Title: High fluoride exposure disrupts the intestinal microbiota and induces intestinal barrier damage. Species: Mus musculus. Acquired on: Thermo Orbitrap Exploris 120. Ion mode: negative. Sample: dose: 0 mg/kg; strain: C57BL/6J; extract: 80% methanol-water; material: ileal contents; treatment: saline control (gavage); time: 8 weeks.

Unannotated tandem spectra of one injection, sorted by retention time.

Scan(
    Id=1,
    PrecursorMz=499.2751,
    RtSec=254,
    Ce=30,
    masses=[498.2885, 499.0969, 499.2906, 499.4829],
    heights=[137, 7, 1000, 7]
)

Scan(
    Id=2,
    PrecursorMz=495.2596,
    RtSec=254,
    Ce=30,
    masses=[54.9185, 55.0299, 495.2595],
    heights=[6, 41, 1000]
)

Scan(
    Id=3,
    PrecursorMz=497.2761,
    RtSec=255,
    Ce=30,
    masses=[496.2725, 497.0812, 497.2753, 497.4644],
    heights=[314, 6, 1000, 6]
)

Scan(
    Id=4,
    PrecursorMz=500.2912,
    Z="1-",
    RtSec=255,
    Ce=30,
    masses=[499.2914, 500.0935, 500.2888, 500.4830],
    heights=[169, 5, 1000, 6]
)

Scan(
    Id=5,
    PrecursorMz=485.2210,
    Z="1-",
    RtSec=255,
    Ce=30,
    masses=[53.9107, 53.9144, 53.9206, 96.9600, 485.2152],
    heights=[6, 45, 6, 15, 1000]
)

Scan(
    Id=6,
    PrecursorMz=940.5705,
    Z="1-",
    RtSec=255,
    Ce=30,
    masses=[442.1893, 498.2899, 514.2832, 515.2863, 516.2845, 517.2858],
    heights=[10, 17, 705, 1000, 823, 48]
)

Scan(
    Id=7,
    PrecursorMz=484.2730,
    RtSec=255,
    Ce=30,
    masses=[53.9144, 96.9600, 484.2723],
    heights=[14, 34, 1000]
)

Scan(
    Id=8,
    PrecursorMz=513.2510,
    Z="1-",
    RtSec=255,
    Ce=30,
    masses=[56.9198, 57.0312],
    heights=[553, 1000]
)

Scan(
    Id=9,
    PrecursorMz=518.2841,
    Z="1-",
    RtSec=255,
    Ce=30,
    masses=[517.2864, 518.0792, 518.2864, 518.4913],
    heights=[261, 6, 1000, 6]
)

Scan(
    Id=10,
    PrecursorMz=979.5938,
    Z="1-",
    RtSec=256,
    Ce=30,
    masses=[498.2882, 514.2823, 515.2858],
    heights=[15, 1000, 61]
)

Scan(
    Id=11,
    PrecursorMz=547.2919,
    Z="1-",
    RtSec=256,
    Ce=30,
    masses=[60.8116, 547.2926],
    heights=[39, 1000]
)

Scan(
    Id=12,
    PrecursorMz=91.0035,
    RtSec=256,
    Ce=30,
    masses=[44.9981],
    heights=[1000]
)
